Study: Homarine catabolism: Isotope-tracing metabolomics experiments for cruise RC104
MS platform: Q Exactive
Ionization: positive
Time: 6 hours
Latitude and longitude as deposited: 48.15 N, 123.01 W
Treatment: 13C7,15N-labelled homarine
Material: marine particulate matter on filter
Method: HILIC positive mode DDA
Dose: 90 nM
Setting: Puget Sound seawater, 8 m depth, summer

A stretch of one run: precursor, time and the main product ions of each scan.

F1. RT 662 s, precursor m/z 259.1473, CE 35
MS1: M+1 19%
184.0841 100
244.1060 94
213.0871 35
185.0921 27
212.0791 25
223.1079 22
211.7828 20
51.9288 17
53.9343 16

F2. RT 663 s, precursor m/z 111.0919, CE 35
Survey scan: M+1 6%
111.0920 100
70.0658 17

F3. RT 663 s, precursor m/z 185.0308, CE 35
139.9956 100
163.0116 34
121.9853 30
145.0010 20
116.1072 15
151.8851 14
76.0792 14
155.0897 11

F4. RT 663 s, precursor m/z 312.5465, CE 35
69.0864 100
91.0548 89
134.0960 67
221.1492 64
72.0443 64
110.9706 63
98.0147 62
51.0568 61
179.0411 59
148.1351 59
50.0747 56

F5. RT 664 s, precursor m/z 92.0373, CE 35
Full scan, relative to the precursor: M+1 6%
52.0190 100
65.0267 11
92.0375 11
62.9890 8
54.0709 7

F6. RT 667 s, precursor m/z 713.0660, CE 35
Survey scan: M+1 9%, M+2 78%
179.0404 100
285.0466 97
338.0499 96
177.0434 91
340.0472 81
287.0437 52
88.0642 48
283.0498 39
336.0526 25
181.0374 24
90.0611 16
71.0377 15
342.0446 13
393.0492 9

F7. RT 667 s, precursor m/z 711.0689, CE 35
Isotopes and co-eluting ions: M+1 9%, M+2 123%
177.0434 100
338.0499 84
285.0466 64
179.0405 57
283.0497 51
88.0641 38
336.0527 37
340.0474 29
71.0377 16
287.0435 15
230.0462 7
181.0376 6
90.0610 6
391.0528 6

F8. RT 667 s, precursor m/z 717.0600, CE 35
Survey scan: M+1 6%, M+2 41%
179.0405 100
287.0438 72
340.0472 69
342.0443 58
181.0376 56
285.0465 42
177.0435 42
88.0641 38
289.0407 36
338.0500 29
90.0612 26
71.0378 17
344.0409 14
73.0347 7

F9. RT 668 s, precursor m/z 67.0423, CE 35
56.4086 100
52.2017 92
64.2378 90
60.2616 86
61.0847 80

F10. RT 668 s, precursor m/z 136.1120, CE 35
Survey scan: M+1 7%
136.1122 100
121.0890 2

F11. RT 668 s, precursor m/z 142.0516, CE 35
137.0018 100
118.9915 33
136.0011 19
96.0530 16
69.0641 16
59.9549 15
86.0679 11
50.9385 10
58.9541 10
137.9984 10
77.0706 10

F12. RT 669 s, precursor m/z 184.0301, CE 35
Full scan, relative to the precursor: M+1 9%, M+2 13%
137.9982 100
119.9878 51
161.0143 21
143.0036 12
60.9512 6
138.0219 3
184.0298 3
101.9774 2
98.0968 2
71.9801 2
139.1231 2
111.0552 2
69.0111 2
110.0718 1

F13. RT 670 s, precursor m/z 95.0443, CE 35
72.0285 100
81.0337 33
77.9924 17
83.0380 11
71.0297 10
67.0549 10
54.0345 8
53.9981 5
68.9989 5
75.1058 5
75.1035 5
68.9839 5

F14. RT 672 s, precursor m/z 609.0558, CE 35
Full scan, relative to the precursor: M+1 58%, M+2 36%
179.0406 100
340.0468 76
287.0432 67
177.0435 56
88.0641 41
285.0468 40
342.0446 39
289.0408 37
338.0502 34
181.0375 34
90.0611 27
71.0376 19
368.8922 16
58.0179 15

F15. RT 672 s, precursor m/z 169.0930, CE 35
104.0741 100
122.0845 64
169.0931 47
151.0826 41
124.0064 8
74.9315 5
89.0423 4
75.0762 3
151.9783 3
133.9680 2
136.0506 2
105.9960 1

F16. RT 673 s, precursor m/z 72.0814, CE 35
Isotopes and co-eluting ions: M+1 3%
72.0814 100
55.0550 18
57.0581 6
56.0502 1

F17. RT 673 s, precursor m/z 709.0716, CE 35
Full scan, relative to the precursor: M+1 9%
177.0434 100
283.0494 75
336.0527 68
338.0497 59
285.0466 53
88.0641 35
179.0404 29
71.0377 18
230.0465 6
222.1742 5
90.0611 4
389.0562 4
232.0437 3
222.1851 3

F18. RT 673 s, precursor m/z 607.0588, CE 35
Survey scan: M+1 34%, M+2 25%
179.0405 100
340.0466 65
177.0433 58
285.0467 56
88.0641 56
338.0504 51
287.0438 33
181.0376 30
71.0377 27
283.0498 24
90.0613 15
342.0445 15
226.8998 13
401.0018 11

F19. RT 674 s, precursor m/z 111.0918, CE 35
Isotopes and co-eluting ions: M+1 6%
111.0920 100
70.0658 15

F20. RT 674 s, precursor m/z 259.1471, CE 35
105.1107 100
104.1073 73
220.8583 42
244.1059 34
72.0528 26
64.0482 18
71.0185 17

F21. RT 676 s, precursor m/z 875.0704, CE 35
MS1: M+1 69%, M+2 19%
214.7991 100
214.7861 64
177.0434 49
340.0474 45
285.0466 38
338.0495 33
179.0404 29
287.0441 26
554.0573 26
342.0429 24
393.0500 22
375.3447 19
392.0494 18
394.0481 18

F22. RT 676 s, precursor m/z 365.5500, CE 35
277.2623 100
262.7665 87
220.0147 86
115.1111 78

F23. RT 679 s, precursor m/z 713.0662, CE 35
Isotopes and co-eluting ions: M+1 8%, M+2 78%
179.0405 100
177.0435 100
338.0500 97
285.0469 95
340.0471 82
287.0435 54
88.0641 50
283.0496 33
336.0529 29
181.0376 26
71.0377 23
342.0449 14
90.0612 13
232.0443 9

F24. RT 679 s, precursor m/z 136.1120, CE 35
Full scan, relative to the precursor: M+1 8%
136.1121 100
121.0888 2

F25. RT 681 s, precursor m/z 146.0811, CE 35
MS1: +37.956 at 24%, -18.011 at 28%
102.0553 100
100.0762 53
72.0549 34
72.0283 33
68.9949 26

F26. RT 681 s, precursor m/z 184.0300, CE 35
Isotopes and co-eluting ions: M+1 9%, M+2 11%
137.9982 100
119.9878 52
161.0142 25
143.0036 12
60.9512 6
184.0298 3
138.0220 3
101.9775 3
96.0812 2
124.9999 2
167.1372 2
98.0969 2
137.0017 1
110.0716 1

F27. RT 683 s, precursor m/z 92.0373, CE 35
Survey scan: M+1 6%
52.0190 100
65.0267 13
64.0966 8
85.1026 7

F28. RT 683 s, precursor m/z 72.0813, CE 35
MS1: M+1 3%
72.0814 100
55.0550 19
57.0581 7
56.0502 1

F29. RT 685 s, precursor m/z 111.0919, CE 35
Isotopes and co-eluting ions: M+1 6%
111.0920 100
70.0658 17

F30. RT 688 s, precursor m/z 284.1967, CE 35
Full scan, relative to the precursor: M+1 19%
239.1387 100
237.9915 47
86.0969 37
128.9531 36
212.9385 34
240.9865 32
207.0104 30

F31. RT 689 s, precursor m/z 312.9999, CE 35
91.0548 100
304.9166 55
286.9063 52
176.0255 49
289.9414 39
153.0096 31
158.0152 30
134.9993 28
193.1342 27
149.0235 26
199.0407 23
307.9393 21
219.8530 20
271.9293 19

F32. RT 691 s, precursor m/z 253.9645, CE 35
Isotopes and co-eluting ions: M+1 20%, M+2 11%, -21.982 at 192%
230.9487 100
212.9382 90
215.1368 30
248.9467 24
208.0331 23
253.9649 16
231.0498 15
226.0442 8
190.0236 6
176.9221 5
231.0165 4
220.1552 4
86.9003 4
198.9498 4

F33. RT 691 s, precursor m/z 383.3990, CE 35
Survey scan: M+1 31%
193.1336 100
266.9571 92
226.9182 92
116.0267 67
153.9172 63
257.8222 55
365.0912 55
271.0264 50

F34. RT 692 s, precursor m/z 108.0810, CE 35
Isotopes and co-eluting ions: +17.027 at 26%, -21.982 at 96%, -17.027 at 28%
108.0811 100
70.0657 4
80.0499 2
71.9743 2
58.9605 2
68.9421 2
75.0245 1
68.9160 1

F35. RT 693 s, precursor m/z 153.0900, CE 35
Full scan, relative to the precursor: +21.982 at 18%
118.0352 100
130.0349 86
153.0912 83
135.0805 77
100.0248 69
125.0600 63
130.0169 61
125.0708 57
120.9095 48
127.1031 48
129.9802 41
150.1624 39

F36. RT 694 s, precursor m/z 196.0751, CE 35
172.9584 100
154.9478 20
190.9689 18
132.0327 5
190.9568 4
72.0814 3
140.0818 3
150.9765 2
173.0590 2
191.0693 2
132.9660 2
102.0221 1
114.0224 1
168.9868 1

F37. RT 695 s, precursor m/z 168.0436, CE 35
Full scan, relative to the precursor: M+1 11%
145.0277 100
102.0223 78
163.0198 76
120.0326 66
145.0094 59
163.0376 34
140.0040 32
122.0118 31
140.0225 18
121.9937 18
168.0437 13
103.0709 10
125.0381 8
151.1232 7

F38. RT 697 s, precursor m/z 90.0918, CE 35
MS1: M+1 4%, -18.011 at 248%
73.0655 100
90.0919 50
55.0550 49
72.0815 39
81.9321 2

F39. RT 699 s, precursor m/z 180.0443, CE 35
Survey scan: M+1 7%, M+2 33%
153.0094 100
134.9989 79
176.0254 51
158.0149 32
116.9887 3
155.0135 1

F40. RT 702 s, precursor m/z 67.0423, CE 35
63.9478 100
57.2322 99
52.1199 96
56.7607 85
53.4531 83

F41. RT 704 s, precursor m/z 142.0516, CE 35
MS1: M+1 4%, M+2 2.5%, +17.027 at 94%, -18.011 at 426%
136.9963 100
137.0022 68
118.9912 55
96.0529 43
118.9674 31
61.8924 24
59.9548 21
52.9103 20

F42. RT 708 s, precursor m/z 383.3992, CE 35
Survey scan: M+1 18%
379.4238 100
193.1330 96
266.9575 92
306.3571 77
215.8810 75
112.0580 65

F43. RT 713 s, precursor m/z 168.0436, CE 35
145.0277 100
102.0223 89
120.0326 59
163.0198 53
145.0095 48
122.0119 34
163.0379 32
140.0040 16
140.0225 16
121.9936 10
168.0433 7
101.0251 6
121.0875 6
140.0708 6

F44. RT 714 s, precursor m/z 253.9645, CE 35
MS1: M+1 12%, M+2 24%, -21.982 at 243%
230.9487 100
212.9383 96
253.9650 17
248.9468 12
128.9538 3
75.8792 3
117.0307 3
193.0515 3
51.0800 3
147.1950 3

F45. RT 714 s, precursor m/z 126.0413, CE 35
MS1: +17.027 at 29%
121.0359 100
103.0253 85
102.0221 72
120.0327 68
121.0152 65
85.0513 60
101.0254 57
119.0361 38
84.9274 35
68.9938 33
69.0555 29

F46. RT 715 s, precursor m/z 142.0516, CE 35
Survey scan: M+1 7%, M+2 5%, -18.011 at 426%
136.9962 100
137.0017 54
118.9676 46
96.0529 44
96.0810 41
118.9914 37
71.9163 30
106.0482 30
86.0134 28
125.8702 27
86.0345 27
71.9892 25
55.0273 23
51.0670 22

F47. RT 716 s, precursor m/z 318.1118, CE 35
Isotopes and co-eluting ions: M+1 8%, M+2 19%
313.1063 100
290.0905 80
295.0956 65
248.0438 44
254.0332 25
318.1119 19
270.0651 18
230.0331 16
272.0426 16
288.0743 16
272.0798 9
294.9243 8
286.0592 8
268.0486 8

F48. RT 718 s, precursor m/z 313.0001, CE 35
91.0547 100
286.9060 60
304.9165 47
289.9399 41
158.0144 33
149.0231 29
176.0255 25
128.9534 25
286.9233 24
193.1338 21
257.3144 14
82.9848 13
77.9780 12

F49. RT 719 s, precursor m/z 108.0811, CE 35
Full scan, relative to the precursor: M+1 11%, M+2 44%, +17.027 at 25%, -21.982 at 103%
108.0811 100
66.3883 2
71.3736 1
82.2599 1
105.8402 1
50.1499 1
61.2694 1
82.2134 1

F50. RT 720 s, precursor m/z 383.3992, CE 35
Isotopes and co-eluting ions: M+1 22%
193.1338 100
266.9572 78
316.7314 53
157.9508 50
113.0384 47
274.7099 47
327.0501 45
164.0815 45
306.7468 41
51.9749 41

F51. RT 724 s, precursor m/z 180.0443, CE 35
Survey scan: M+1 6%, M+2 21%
134.0125 100
56.9655 97
116.0022 81
174.9915 25
97.9917 24
152.0229 22
153.0093 21
156.9805 17
134.9989 14
157.0284 14
176.0254 10
139.0179 8
59.0696 5
174.9843 4

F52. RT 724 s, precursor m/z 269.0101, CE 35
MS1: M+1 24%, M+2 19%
128.9536 100
216.1715 62
176.0255 45
199.0415 24
158.0151 23
144.9277 20
181.0309 17
153.0096 16
216.1587 15
134.9992 15
203.9628 12
256.3200 10
195.9743 10
154.9305 9

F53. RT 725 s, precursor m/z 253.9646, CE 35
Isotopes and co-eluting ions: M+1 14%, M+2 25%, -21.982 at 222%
230.9488 100
212.9384 94
248.9475 21
253.9647 20
219.8329 12
249.0424 6
231.0310 4
76.9115 4
72.0108 4
219.8434 3
195.7715 3
137.1596 3
56.8916 3
243.2539 3

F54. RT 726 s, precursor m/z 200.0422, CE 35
76.9285 100
176.9514 91
154.0107 87
152.9740 83
177.0265 82
171.9763 75
136.0000 68
153.9753 66
150.9766 62
113.1075 60
176.9813 53
194.9861 52
159.0158 51
135.9650 50

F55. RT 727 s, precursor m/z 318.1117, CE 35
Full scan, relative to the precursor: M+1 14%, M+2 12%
313.1064 100
290.0905 76
295.0959 55
248.0438 39
270.0643 19
272.0803 19
254.0333 19
318.1114 18
288.0750 16
272.0436 13
219.0173 11
230.0333 11
286.0591 9
292.9227 8

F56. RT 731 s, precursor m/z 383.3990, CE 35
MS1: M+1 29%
216.0513 100
216.0383 31
266.9572 27
193.1338 23
282.9347 21
203.9738 17
301.9963 17
360.9138 16
171.0640 14
194.2478 14
72.0693 14
264.2708 14
104.9507 13
69.0533 13

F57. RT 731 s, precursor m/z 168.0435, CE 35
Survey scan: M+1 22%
145.0277 100
102.0224 81
168.0437 63
120.0328 59
163.0202 44
145.0096 42
163.0384 33
122.0119 27
126.0222 24
140.0042 23
121.9936 12
151.0174 10
84.0119 10
140.0228 9

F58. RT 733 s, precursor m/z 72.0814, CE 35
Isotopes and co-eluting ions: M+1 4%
72.0814 100
55.0550 21
57.0581 7
56.0502 1
53.0393 1

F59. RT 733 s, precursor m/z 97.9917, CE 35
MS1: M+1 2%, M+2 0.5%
56.9655 100
74.9760 2

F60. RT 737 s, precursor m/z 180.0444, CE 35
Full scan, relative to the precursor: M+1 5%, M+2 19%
157.0458 100
100.0248 74
56.9655 74
134.0125 73
116.0022 63
175.0564 61
118.0351 60
90.0405 34
97.9917 22
134.0298 22
152.0230 20
174.9915 16
116.0197 16
108.0510 15

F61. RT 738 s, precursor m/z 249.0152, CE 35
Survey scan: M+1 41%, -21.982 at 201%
244.0109 100
226.0005 71
214.0024 19
249.0161 12
200.0205 5
96.9576 4
188.2189 4
106.9200 3
184.8836 3

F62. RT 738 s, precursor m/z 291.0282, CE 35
268.0127 100
204.0178 18
222.0281 18
291.0282 15
250.0021 8
268.0523 7
261.0391 5
245.0352 5
158.0127 4
186.0076 4
176.0230 3
288.6882 3
182.0030 3
85.8630 3

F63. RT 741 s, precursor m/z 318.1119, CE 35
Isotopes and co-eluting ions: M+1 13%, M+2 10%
313.1066 100
290.0906 68
295.0958 62
248.0435 39
254.0329 24
272.0787 23
288.0752 22
318.1115 21
300.0734 21
270.0640 20
216.8506 18
230.0336 14
272.0442 14
216.8376 13

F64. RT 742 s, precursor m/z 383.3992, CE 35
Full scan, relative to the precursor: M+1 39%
375.9571 100
193.1338 92
66.0569 72
155.8004 68
378.9882 67
359.9814 66
284.0291 66
290.7346 66

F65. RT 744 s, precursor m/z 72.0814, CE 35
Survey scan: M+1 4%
72.0815 100
55.0550 23
57.0581 8
56.0503 1

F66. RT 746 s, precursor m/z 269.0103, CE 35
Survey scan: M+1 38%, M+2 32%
176.0252 100
128.9536 94
264.0067 52
158.0145 51
153.0092 48
246.0310 36
227.9462 36
252.0085 27
199.0417 27
226.9409 25
87.0456 25
176.2121 25
117.8404 24
69.0956 22

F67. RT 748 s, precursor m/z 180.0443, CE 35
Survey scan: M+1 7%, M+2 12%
134.0125 100
56.9656 92
157.0458 80
116.0022 77
100.0248 53
175.0564 50
118.0352 45
97.9918 38
152.0230 25
90.0407 21
157.0285 15
153.0096 15
174.9914 15
108.0509 14

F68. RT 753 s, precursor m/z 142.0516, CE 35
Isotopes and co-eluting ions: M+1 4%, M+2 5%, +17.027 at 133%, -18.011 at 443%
136.9964 100
96.0530 83
106.0485 39
108.9062 33
142.0506 33

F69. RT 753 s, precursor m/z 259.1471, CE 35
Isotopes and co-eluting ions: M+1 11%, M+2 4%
235.9924 100
212.9761 84
151.0060 48
220.8736 37
217.1587 26
63.0270 24
212.9608 23
71.9586 15
69.0343 15
113.8716 15
78.0473 14
160.1228 13
106.8713 13
69.0867 13

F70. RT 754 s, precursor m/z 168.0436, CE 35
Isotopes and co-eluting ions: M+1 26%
145.0277 100
102.0223 76
120.0327 61
163.0380 41
163.0198 36
122.0119 34
145.0094 31
140.0226 15
121.9937 14
140.0040 14
168.0436 14
84.0120 11
118.0353 7
125.0382 7

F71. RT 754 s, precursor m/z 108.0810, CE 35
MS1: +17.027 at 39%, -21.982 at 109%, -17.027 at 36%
108.0811 100
65.0806 2
60.0837 2
68.9095 2
68.9684 2
67.0548 2
80.0319 2

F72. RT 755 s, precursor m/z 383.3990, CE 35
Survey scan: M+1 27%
219.2544 100
219.2421 92
193.1340 76
359.9781 57
345.6993 48
86.0872 46
202.9427 45
216.2188 45
144.9993 44
67.9424 40
57.0224 39

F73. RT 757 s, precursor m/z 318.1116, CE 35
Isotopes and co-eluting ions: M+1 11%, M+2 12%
313.1064 100
290.0905 80
295.0959 71
248.0435 45
272.0797 23
254.0330 22
288.0741 20
270.0638 19
318.1125 19
272.0441 18
230.0334 14
219.1087 13
219.0174 11
286.0597 9

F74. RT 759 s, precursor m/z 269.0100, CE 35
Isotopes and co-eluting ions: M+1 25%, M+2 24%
128.9535 100
176.0254 52
158.0145 40
181.0308 17
199.0413 17
153.0095 16
264.0054 15
263.9697 14
170.1383 13
219.9988 12

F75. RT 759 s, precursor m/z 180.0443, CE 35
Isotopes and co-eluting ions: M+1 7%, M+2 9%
134.0125 100
56.9656 79
116.0021 61
97.9918 24
174.9913 22
152.0228 21
157.0287 16
157.0459 15
134.9990 11
153.0097 10
100.0248 10
175.0564 10
118.0352 9
156.9809 9

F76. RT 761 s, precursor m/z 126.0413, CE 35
102.0223 100
103.0255 66
120.0328 45
119.0356 35
85.0513 35
121.0359 32
101.0253 29
84.9277 23
54.8992 23
56.0338 22
65.9999 21
83.9292 21
56.9683 19

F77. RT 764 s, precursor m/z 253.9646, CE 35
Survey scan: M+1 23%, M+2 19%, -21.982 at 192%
230.9488 100
212.9382 89
216.8414 19
253.9650 18
248.9469 16
208.0129 9
190.0020 6
128.9535 5
146.9967 4
198.8720 4
231.2847 3
82.0736 3
248.9597 3
72.0496 3

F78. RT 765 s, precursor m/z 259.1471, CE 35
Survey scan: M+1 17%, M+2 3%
212.9761 100
235.9918 92
217.1593 22
212.9617 20
199.1467 14
213.1636 13
231.1738 13
189.1635 12
223.1801 12
115.9136 11
184.0372 11
133.1480 11
193.9966 10

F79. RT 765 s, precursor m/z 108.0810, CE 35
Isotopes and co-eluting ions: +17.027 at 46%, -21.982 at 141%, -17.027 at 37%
108.0810 100
68.9340 2
102.0014 2
77.0392 2

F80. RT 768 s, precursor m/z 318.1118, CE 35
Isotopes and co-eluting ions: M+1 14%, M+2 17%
313.1066 100
290.0902 87
295.0959 73
248.0434 42
254.0328 27
215.8188 25
270.0643 21
288.0751 19
272.0437 18
318.1123 17
230.0336 16
215.8059 12
292.9239 12
219.0175 12

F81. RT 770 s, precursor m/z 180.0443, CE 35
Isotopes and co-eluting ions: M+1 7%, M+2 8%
134.0125 100
56.9656 90
116.0022 73
97.9918 28
152.0230 25
174.9919 22
157.0286 14
153.0094 13
156.9810 12
134.9989 12
176.0251 8
158.0149 4
139.0178 4
120.0808 4

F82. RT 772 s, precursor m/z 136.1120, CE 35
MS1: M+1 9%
136.1120 100
121.0888 2

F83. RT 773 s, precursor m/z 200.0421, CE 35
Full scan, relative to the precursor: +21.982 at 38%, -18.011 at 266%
177.0260 100
135.9998 82
154.0107 80
176.9515 78
152.9739 68
194.9860 67
150.9764 67
113.1074 56
159.0161 52
76.9284 52
57.0707 46
62.9825 44
168.9874 40
62.9603 39

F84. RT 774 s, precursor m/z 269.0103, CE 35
128.9535 100
176.0254 41
158.0149 28
153.0094 25
199.0413 15
226.9307 13
134.9993 11
181.0309 11
257.8868 10
263.9709 9
218.9336 9
164.1382 9
237.0838 8
59.0637 8

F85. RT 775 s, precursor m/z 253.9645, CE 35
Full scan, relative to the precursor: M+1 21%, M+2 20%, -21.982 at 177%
212.9383 100
230.9487 92
253.9640 20
248.9469 17
208.0128 12
224.7454 6
248.9596 6
146.9966 4
66.0587 3
111.0815 3
61.0497 3
203.2221 3
68.8860 3
54.9747 3

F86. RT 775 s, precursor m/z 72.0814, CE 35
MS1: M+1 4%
72.0815 100
55.0550 21
57.0581 7
56.0503 1

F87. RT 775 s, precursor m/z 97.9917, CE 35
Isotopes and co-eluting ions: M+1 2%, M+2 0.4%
56.9656 100
74.9761 2

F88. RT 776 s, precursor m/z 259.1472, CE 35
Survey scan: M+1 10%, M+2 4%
212.9760 100
235.9923 93
212.9615 20
213.1640 16
217.1586 14
94.9030 14
211.7639 12
95.0860 12
68.9693 10

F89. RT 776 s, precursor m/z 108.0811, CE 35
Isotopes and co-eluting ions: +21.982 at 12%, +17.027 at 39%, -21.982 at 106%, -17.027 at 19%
108.0811 100
77.1522 2
60.7299 2
58.8361 2
61.0959 2
59.3694 2
69.4135 2
53.1454 2
58.9347 2
66.1450 1
52.6453 1

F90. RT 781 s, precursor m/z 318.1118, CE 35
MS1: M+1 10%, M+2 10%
313.1065 100
295.0959 70
290.0905 69
248.0437 46
215.1562 41
254.0330 25
270.0642 22
288.0746 17
230.0334 14
272.0431 13
272.0794 13
318.1124 12
292.9232 11
268.0490 9

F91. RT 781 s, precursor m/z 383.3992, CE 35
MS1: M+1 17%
266.9567 100
193.1337 73
321.9676 53
203.8625 49
146.1680 49
203.8521 48
218.8332 47
209.1407 43
210.1479 42
